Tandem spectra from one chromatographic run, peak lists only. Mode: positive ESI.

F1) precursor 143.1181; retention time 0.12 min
strong (>30%): 143.1203 143.1169
medium (5-30%): 125.0252 101.9566 101.9480 101.1067 101.0143 101.0087 84.0812 84.0773 82.9965 60.0490

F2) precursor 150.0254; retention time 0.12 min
strong (>30%): 150.0270
medium (5-30%): 122.0353
weak (<5%): 122.0260 121.0213 108.0791 107.9646 93.0400 72.0450 68.0532 65.0417

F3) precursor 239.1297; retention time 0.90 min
strong (>30%): 239.1333 239.1268 163.0759 163.0723
medium (5-30%): 197.0906 105.0338 89.0616

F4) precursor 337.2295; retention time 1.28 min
strong (>30%): 337.2273 59.0632
medium (5-30%): 279.1047 59.0719 58.8896

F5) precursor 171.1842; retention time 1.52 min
strong (>30%): 129.0620 125.1341 115.0747 114.9777 97.0647 93.0508 89.0710 83.0981 72.0449 58.0566 55.0605

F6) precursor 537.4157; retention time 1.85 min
strong (>30%): 520.3953 520.1149 504.1094 282.0490 281.0438 221.0819

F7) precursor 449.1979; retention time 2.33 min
strong (>30%): 449.2036 449.1946
medium (5-30%): 59.0731 59.0655
weak (<5%): 344.9044

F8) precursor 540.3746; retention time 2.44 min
strong (>30%): 540.3762 540.3696 482.3369 482.3307 482.3245 482.3152 482.3090

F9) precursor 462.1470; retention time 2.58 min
strong (>30%): 462.1448 445.1310 445.1251 445.1191 445.1102 445.1042 429.0917
medium (5-30%): 445.1459 445.0923 429.0858 341.0186

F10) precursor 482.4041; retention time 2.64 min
strong (>30%): 482.4089 482.3996
medium (5-30%): 465.3914 465.3792 465.3731 465.3548 465.1293 373.0960 299.0771 283.1702

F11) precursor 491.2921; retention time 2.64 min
strong (>30%): 491.2905
medium (5-30%): 435.2422 435.2274 435.2216 379.1682
weak (<5%): 168.1157 59.0751

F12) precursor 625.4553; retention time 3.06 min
strong (>30%): 625.4599 625.4493
weak (<5%): 104.1006

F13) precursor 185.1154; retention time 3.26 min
strong (>30%): 185.1190 185.1151
medium (5-30%): 144.0581 143.0830 126.0921 84.0811

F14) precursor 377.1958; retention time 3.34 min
strong (>30%): 377.2012 377.1929 336.2220 295.1928 295.1855
medium (5-30%): 336.2142 336.2090 295.2050 295.2001 59.0646

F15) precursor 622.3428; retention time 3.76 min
strong (>30%): 622.3437 622.3366
medium (5-30%): 562.3739 562.3035 562.1360 561.0546 560.9709 560.7802 59.0601

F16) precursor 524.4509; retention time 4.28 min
strong (>30%): 524.4522 524.4457 507.4243
medium (5-30%): 507.4180 506.3555

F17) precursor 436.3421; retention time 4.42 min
strong (>30%): 436.3445 436.3386 391.2885 391.2829 391.2773
medium (5-30%): 419.3713 419.3540 391.2997 391.2661 261.1497 167.0345 149.0229

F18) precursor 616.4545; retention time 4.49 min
strong (>30%): 616.4590 616.4485
medium (5-30%): 607.9396 481.8197
weak (<5%): 59.0580

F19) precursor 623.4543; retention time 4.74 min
strong (>30%): 623.4636 623.4566 623.4495
medium (5-30%): 563.2239 59.0646
weak (<5%): 59.0602

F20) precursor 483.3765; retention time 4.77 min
strong (>30%): 483.3807 483.3745 474.8667 474.8574
medium (5-30%): 475.3625 474.8759 474.8390 466.3947

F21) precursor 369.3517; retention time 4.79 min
strong (>30%): 369.3559 369.3505
medium (5-30%): 59.0655

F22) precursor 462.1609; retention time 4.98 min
strong (>30%): 462.1634 445.1284 445.1224 445.1165 445.1046
medium (5-30%): 453.3426 429.1008 429.0891 429.0833 341.0110 318.7046

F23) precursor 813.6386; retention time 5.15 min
strong (>30%): 813.6470 813.6389 813.6268
medium (5-30%): 752.1996 272.7240

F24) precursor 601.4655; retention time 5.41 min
strong (>30%): 601.4730 601.4626
medium (5-30%): 592.9377
weak (<5%): 541.2602 539.0732 532.0205 523.8850 298.8423

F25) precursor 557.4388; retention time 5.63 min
strong (>30%): 557.4339
medium (5-30%): 548.8971
weak (<5%): 497.2052 436.7556 433.8814 431.2778 133.0800 131.0730

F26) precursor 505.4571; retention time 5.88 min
strong (>30%): 505.4640 505.4576 496.8764
medium (5-30%): 497.3710 496.8575 59.0600

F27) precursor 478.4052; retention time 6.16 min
strong (>30%): 478.4075 88.1189 88.1150 88.1097
medium (5-30%): 297.2205 59.0678

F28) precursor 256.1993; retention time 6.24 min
strong (>30%): 239.1509 239.1465 239.1422
medium (5-30%): 214.1562 177.1125 133.0849 127.0842 84.0812

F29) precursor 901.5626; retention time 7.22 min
strong (>30%): 901.5720 901.5635 624.5251 624.5075 624.4969
medium (5-30%): 884.5563 884.5436 884.5226 884.5100 624.5181

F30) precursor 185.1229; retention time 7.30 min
strong (>30%): 185.1249 170.0873 155.0842 143.0815 126.0939 84.0812
medium (5-30%): 141.9009 141.1412 139.0758 127.0858 126.0828 125.1027 123.1288 122.0744 63.0225

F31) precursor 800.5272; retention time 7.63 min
strong (>30%): 800.5369 800.5209
medium (5-30%): 769.4828
weak (<5%): 363.2874

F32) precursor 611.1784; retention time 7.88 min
strong (>30%): 611.1843 611.1703
medium (5-30%): 566.9554 356.0747
weak (<5%): 480.8064 411.2930 400.8640 371.1097 222.0899 146.9301

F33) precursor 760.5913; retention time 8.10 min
strong (>30%): 760.5964 760.5886 760.5808 743.5557 743.5441 571.5660 571.5491 571.5424 571.5322
medium (5-30%): 743.5788 743.5711

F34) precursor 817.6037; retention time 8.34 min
strong (>30%): 817.6077 817.5996 817.5916 759.5630 759.5552
medium (5-30%): 759.5786 759.5708 759.5397 759.5319 758.5665

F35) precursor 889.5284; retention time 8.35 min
strong (>30%): 889.5417 889.5291 889.5206
medium (5-30%): 845.5412 804.5352
weak (<5%): 146.9848

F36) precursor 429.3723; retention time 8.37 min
strong (>30%): 429.3696
medium (5-30%): 165.0887 163.1086 88.1151 59.0624

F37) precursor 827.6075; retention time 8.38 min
strong (>30%): 827.6180 827.6098 827.5977 769.5730 769.5612 769.5495 769.5338
medium (5-30%): 769.5887 769.4868

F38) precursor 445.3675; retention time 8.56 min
strong (>30%): 445.3661
medium (5-30%): 429.0884 428.3892 427.3721 307.2862 185.1171 59.0709 59.0622

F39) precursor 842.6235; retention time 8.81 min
strong (>30%): 842.6359 842.6277 842.6194 842.6113 784.5913 784.5834 784.5715
medium (5-30%): 832.5767 832.5563 784.5517 784.5438 783.5508

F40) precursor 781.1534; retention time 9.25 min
strong (>30%): 758.5665 184.0615

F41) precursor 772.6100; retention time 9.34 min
strong (>30%): 772.6165 772.6086 772.6008
medium (5-30%): 754.0475 751.5471 739.6530 724.1420 503.2971 267.1828 184.0674

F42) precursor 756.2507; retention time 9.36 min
strong (>30%): 754.5096 754.2574 752.5820 751.5746 750.4672 739.4075 732.5503 731.6290 730.5975 184.0751

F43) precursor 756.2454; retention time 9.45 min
strong (>30%): 740.4889 734.2658 732.5516 599.4830 184.0755

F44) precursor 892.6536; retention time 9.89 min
strong (>30%): 892.6617 892.6490 834.6185 834.6063 834.5941 834.5818 834.5737

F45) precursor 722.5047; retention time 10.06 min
strong (>30%): 722.5139
medium (5-30%): 720.2522
weak (<5%): 671.2744 670.2462 664.5266 664.4573 663.4671 640.6411 496.1856 313.2426 283.2732

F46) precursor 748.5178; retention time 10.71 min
strong (>30%): 748.5267 748.5190 748.5113
medium (5-30%): 740.5233 735.5603 735.5450
weak (<5%): 184.0733

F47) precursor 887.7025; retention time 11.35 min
strong (>30%): 887.6932 786.6105 786.6026 786.5867
medium (5-30%): 843.5462 786.6343 786.6185 786.5709

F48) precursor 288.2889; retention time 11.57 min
strong (>30%): 288.2911
medium (5-30%): 279.9275 271.9316 271.2610 271.2563 271.2470 229.0735 213.1653 211.0520 204.0825 192.1281 59.0841 59.0668

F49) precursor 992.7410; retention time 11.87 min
strong (>30%): 992.7739 992.7606 992.7516 992.7428 992.7339 992.7205 992.6982 992.6270 992.6093 992.6003 992.5825 992.5736 992.5602 992.5425
medium (5-30%): 992.7873 992.6849 992.5247

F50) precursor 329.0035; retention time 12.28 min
strong (>30%): 329.0068 328.9991
medium (5-30%): 252.9997 252.9907 251.0013 250.9923 176.9885 176.9847 174.9960 174.9885 98.9869 98.9841 59.0655

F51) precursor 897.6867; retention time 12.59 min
strong (>30%): 897.6928 897.6801 839.6349 839.6227 839.6104
medium (5-30%): 839.6472 839.5940 838.6281

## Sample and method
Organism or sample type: Homo sapiens
Preparation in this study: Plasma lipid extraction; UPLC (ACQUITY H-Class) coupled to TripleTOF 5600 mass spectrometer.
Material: plasma
Clinical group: cervical intraepithelial neoplasia grade 2/3
Data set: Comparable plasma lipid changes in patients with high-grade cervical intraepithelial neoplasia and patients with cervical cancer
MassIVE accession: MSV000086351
